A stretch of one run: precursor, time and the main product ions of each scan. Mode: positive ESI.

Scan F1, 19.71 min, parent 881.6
(63.0,61)
(80.9,68)
(121.0,64)
(134.1,58)
(154.1,82)
(158.9,71)
(159.2,65)
(177.7,69)
(179.1,91)
(197.2,62)
(203.2,65)
(217.1,738)
(218.1,166)
(219.1,62)
(243.9,58)
(257.2,64)
(283.0,64)
(294.9,71)
(307.2,75)
(317.2,65)
(387.1,62)
(459.4,66)
(472.3,72)
(475.8,65)
(843.5,71)
(854.4,59)
(881.2,59)
(881.6,999)

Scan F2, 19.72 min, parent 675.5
(130.0,67)
(148.1,85)
(164.0,67)
(180.0,69)
(203.1,72)
(210.4,87)
(243.2,96)
(243.9,74)
(254.5,72)
(263.3,71)
(267.2,87)
(319.3,69)
(419.0,71)
(440.9,75)
(472.5,69)
(481.4,71)
(504.1,71)
(524.7,77)
(591.1,79)
(591.5,69)
(604.5,75)
(612.4,80)
(629.2,69)
(658.6,71)
(667.1,71)
(672.6,72)
(673.5,100)
(675.5,999)

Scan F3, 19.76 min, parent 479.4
(108.0,102)
(125.1,175)
(137.1,102)
(201.9,108)
(203.9,112)
(217.1,177)
(217.1,98)
(225.2,122)
(229.2,110)
(266.2,94)
(275.1,88)
(321.3,128)
(322.3,140)
(332.6,92)
(340.5,100)
(421.4,155)
(422.4,177)
(423.4,92)
(441.3,307)
(442.3,148)
(451.4,96)
(461.4,106)
(461.4,616)
(462.4,122)
(471.0,86)
(476.3,120)
(479.4,999)
(479.8,88)

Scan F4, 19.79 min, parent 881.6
(60.9,86)
(87.0,80)
(116.0,108)
(130.0,86)
(181.0,82)
(200.5,97)
(216.4,80)
(217.1,999)
(218.1,202)
(219.1,118)
(226.9,89)
(227.0,95)
(229.6,87)
(280.2,93)
(301.2,87)
(306.9,82)
(455.3,82)
(475.9,84)
(520.0,91)
(585.0,86)
(611.9,78)
(641.5,97)
(741.9,82)
(801.7,120)
(807.5,78)
(879.5,75)
(879.7,75)
(881.6,148)

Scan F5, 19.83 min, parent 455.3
(108.4,121)
(143.5,86)
(174.1,92)
(175.0,94)
(176.8,72)
(184.9,90)
(258.1,78)
(275.1,82)
(281.9,94)
(288.0,98)
(318.1,94)
(320.9,107)
(355.3,82)
(366.2,119)
(372.5,80)
(385.2,162)
(394.4,82)
(394.6,90)
(410.7,74)
(418.4,82)
(437.4,84)
(441.4,115)
(445.4,72)
(452.3,107)
(452.3,98)
(453.3,74)
(453.3,82)
(455.3,999)

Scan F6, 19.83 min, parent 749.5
(156.0,69)
(173.1,55)
(198.0,69)
(220.9,58)
(227.0,57)
(254.2,78)
(268.1,81)
(277.1,59)
(284.2,88)
(315.1,65)
(327.0,61)
(335.2,59)
(361.2,72)
(362.9,61)
(441.3,78)
(481.0,68)
(589.4,62)
(678.5,58)
(683.7,59)
(688.9,61)
(721.2,71)
(729.5,64)
(746.5,59)
(747.6,64)
(749.2,83)
(749.5,64)
(749.5,999)
(749.6,58)

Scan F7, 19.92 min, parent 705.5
(125.1,83)
(126.6,83)
(159.0,172)
(163.8,79)
(168.0,86)
(198.0,76)
(226.9,293)
(227.0,72)
(227.9,81)
(265.9,79)
(283.1,76)
(288.2,98)
(295.9,77)
(301.2,76)
(323.2,84)
(329.2,81)
(362.9,91)
(390.2,93)
(430.9,284)
(430.9,133)
(449.3,84)
(451.2,84)
(455.3,71)
(498.9,112)
(541.9,74)
(570.5,90)
(670.5,83)
(705.5,999)

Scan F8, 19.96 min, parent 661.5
(67.9,78)
(72.9,64)
(130.0,70)
(159.0,62)
(163.1,65)
(198.0,67)
(226.9,85)
(230.9,85)
(257.0,82)
(260.9,105)
(329.2,62)
(362.9,70)
(385.5,65)
(439.2,75)
(465.2,69)
(467.3,78)
(478.3,83)
(486.0,83)
(527.2,64)
(549.4,78)
(591.5,100)
(592.5,134)
(617.1,72)
(628.9,88)
(634.1,64)
(659.7,69)
(659.9,82)
(661.5,999)

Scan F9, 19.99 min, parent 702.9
(56.2,77)
(90.7,110)
(95.4,75)
(102.5,92)
(115.0,87)
(129.5,87)
(130.5,99)
(159.0,364)
(179.6,68)
(227.0,999)
(229.0,73)
(294.9,113)
(353.9,87)
(362.9,261)
(386.2,77)
(402.3,70)
(430.9,536)
(432.9,94)
(453.9,75)
(496.9,70)
(498.9,216)
(566.9,240)
(587.9,97)
(677.2,71)
(699.5,78)
(701.3,70)
(702.8,90)
(702.9,84)

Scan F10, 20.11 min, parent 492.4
(159.0,84)
(160.0,76)
(189.4,60)
(218.9,72)
(230.4,68)
(230.9,76)
(232.9,84)
(355.1,70)
(420.9,72)
(425.2,78)
(436.4,82)
(455.3,175)
(460.8,86)
(489.3,82)
(490.4,49)
(492.2,84)
(492.4,999)

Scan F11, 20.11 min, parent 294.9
(62.8,48)
(65.7,50)
(91.0,112)
(93.4,60)
(118.2,71)
(131.2,48)
(134.9,62)
(156.0,65)
(158.9,61)
(159.0,999)
(182.3,50)
(212.0,69)
(215.4,58)
(226.9,847)
(227.9,84)
(253.1,53)
(277.1,64)
(293.0,64)
(293.2,58)
(295.1,79)

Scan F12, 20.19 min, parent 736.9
(81.8,66)
(85.6,69)
(116.7,69)
(158.3,86)
(159.0,358)
(173.1,69)
(175.0,65)
(180.3,66)
(199.3,65)
(227.0,999)
(228.0,119)
(258.9,63)
(281.7,89)
(287.4,62)
(292.1,62)
(294.7,65)
(294.9,200)
(362.9,386)
(363.9,70)
(380.3,76)
(430.9,280)
(479.4,66)
(498.9,164)
(566.9,67)
(568.9,66)
(634.9,90)
(673.7,63)
(702.9,134)

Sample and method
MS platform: maXis
This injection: run type: blank
Project: Lichen isolates
